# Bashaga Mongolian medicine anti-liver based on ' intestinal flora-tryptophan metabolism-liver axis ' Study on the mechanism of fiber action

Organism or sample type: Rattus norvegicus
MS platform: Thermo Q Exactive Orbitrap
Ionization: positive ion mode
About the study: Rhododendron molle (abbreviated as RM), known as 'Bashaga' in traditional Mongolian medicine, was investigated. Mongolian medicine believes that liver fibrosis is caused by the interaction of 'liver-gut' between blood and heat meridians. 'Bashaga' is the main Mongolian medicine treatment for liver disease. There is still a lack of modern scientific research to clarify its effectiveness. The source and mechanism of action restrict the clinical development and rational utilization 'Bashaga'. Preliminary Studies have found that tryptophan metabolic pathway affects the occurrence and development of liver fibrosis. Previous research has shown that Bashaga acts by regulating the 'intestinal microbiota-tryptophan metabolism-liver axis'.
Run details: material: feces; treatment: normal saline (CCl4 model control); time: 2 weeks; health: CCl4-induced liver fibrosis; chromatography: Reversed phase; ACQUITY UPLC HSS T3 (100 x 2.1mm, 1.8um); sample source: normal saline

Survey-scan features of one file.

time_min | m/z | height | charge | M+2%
11.01 | 299.2582 | 1.7e6 | - | -
11.01 | 542.3900 | 1.3e6 | - | -
11.01 | 130.1543 | 9.7e5 | - | -
11.01 | 397.3832 | 7.8e5 | - | -
11.01 | 281.2476 | 6.0e5 | - | -
11.01 | 382.3317 | 6.0e5 | - | -
11.01 | 399.3257 | 5.7e5 | - | -
11.05 | 602.3638 | 1.4e6 | 2 | -
11.05 | 891.5646 | 1.4e6 | - | -
11.05 | 201.2352 | 6.5e5 | - | -
11.05 | 374.2251 | 5.0e5 | - | -
11.05 | 201.2330 | 4.1e5 | - | -
11.05 | 199.1807 | 3.7e5 | - | -
11.05 | 175.9545 | 1.3e5 | - | -
11.05 | 158.1542 | 1.2e5 | - | -
11.08 | 580.8524 | 2.0e6 | - | -
11.08 | 177.1640 | 1.9e6 | - | -
11.08 | 481.3656 | 1.5e6 | - | -
11.08 | 193.1590 | 1.5e6 | - | -
11.08 | 203.1796 | 1.4e6 | - | -
11.08 | 643.4908 | 1.3e6 | - | -
11.08 | 175.1484 | 1.1e6 | - | -
11.08 | 191.1796 | 9.8e5 | - | -
11.08 | 643.4537 | 9.4e5 | 1 | -
11.08 | 315.2685 | 9.2e5 | - | -
11.08 | 522.8550 | 6.8e5 | 2 | -
11.08 | 441.3730 | 5.8e5 | - | -
11.08 | 163.1484 | 5.4e5 | - | -
11.08 | 205.1953 | 5.0e5 | - | -
11.08 | 658.4005 | 4.9e5 | - | -
11.08 | 631.4549 | 4.4e5 | - | -
11.08 | 733.5491 | 4.1e5 | - | -
11.08 | 737.5014 | 3.8e5 | - | -
11.08 | 517.3718 | 3.6e5 | - | -
11.08 | 504.4417 | 3.6e5 | - | -
11.08 | 638.5350 | 3.1e5 | - | -
11.08 | 617.2780 | 2.8e5 | - | -
11.08 | 383.3425 | 2.5e5 | - | -
11.08 | 632.3623 | 2.2e5 | - | -
11.12 | 483.3084 | 1.9e6 | - | -
11.12 | 558.8396 | 1.6e6 | - | -
11.12 | 413.3239 | 1.6e6 | - | -
11.12 | 759.4863 | 1.2e6 | - | -
11.12 | 369.2979 | 1.1e6 | - | -
11.12 | 408.3686 | 1.1e6 | - | -
11.12 | 391.3421 | 1.1e6 | - | -
11.12 | 498.3644 | 1.0e6 | - | -
11.12 | 347.3159 | 8.5e5 | - | -
11.12 | 429.3368 | 4.5e5 | - | -
11.12 | 661.4064 | 4.3e5 | - | -
11.12 | 243.9417 | 3.5e5 | - | -
11.12 | 461.2362 | 2.2e5 | - | -
11.12 | 179.0639 | 2.0e5 | - | -
11.15 | 536.3248 | 1.9e6 | 2 | -
11.15 | 430.3315 | 1.2e6 | - | -
11.15 | 445.3317 | 1.1e6 | - | -
11.15 | 715.4604 | 8.3e5 | - | -
11.15 | 423.3623 | 5.1e5 | - | -
11.15 | 479.3315 | 4.0e5 | - | -
11.19 | 514.3111 | 1.9e6 | - | -
11.19 | 489.8210 | 1.3e6 | - | -
11.19 | 371.1013 | 1.2e6 | - | -
11.19 | 492.2985 | 1.1e6 | - | -
11.19 | 309.2789 | 4.5e5 | - | -
11.19 | 484.2754 | 4.3e5 | - | -
11.19 | 691.5489 | 3.7e5 | - | -
11.19 | 326.3782 | 2.3e5 | - | -
11.22 | 613.4435 | 1.9e6 | 1 | -
11.22 | 557.8757 | 1.4e6 | 2 | -
11.22 | 395.2203 | 1.0e6 | - | -
11.22 | 646.4735 | 6.6e5 | - | -
11.22 | 631.3584 | 4.6e5 | - | -
11.22 | 369.3267 | 2.0e5 | - | -
11.22 | 572.3647 | 1.6e5 | - | -
11.26 | 535.8624 | 1.8e6 | - | -
11.26 | 362.3054 | 1.2e6 | - | -
11.26 | 396.3471 | 9.8e5 | - | -
11.26 | 385.2921 | 1.6e5 | - | -
11.30 | 758.5618 | 1.2e6 | - | -
11.30 | 354.3367 | 6.1e5 | - | -
11.30 | 130.1690 | 2.0e5 | - | -
11.33 | 960.6828 | 2.0e6 | 1 | -
11.33 | 491.8363 | 1.7e6 | - | -
11.33 | 736.5200 | 1.6e6 | - | -
11.33 | 112.0509 | 1.3e6 | - | -
11.33 | 965.6381 | 1.2e6 | - | -
11.37 | 445.3678 | 1.9e6 | 1 | -
11.37 | 697.4497 | 1.9e6 | - | -
11.37 | 921.6126 | 1.9e6 | 1 | -
11.37 | 556.5303 | 1.6e6 | 1 | -
11.37 | 384.3473 | 1.3e6 | 1 | -
11.37 | 670.5097 | 1.2e6 | - | -
11.37 | 245.1901 | 1.1e6 | - | -
11.37 | 653.4229 | 1.1e6 | - | -
11.37 | 692.4938 | 9.9e5 | - | -
11.37 | 413.3417 | 9.2e5 | - | -
11.37 | 219.1744 | 8.3e5 | - | -
11.37 | 177.1638 | 4.0e5 | - | -
11.37 | 297.2425 | 2.5e5 | - | -
11.37 | 132.1021 | 1.8e5 | - | -
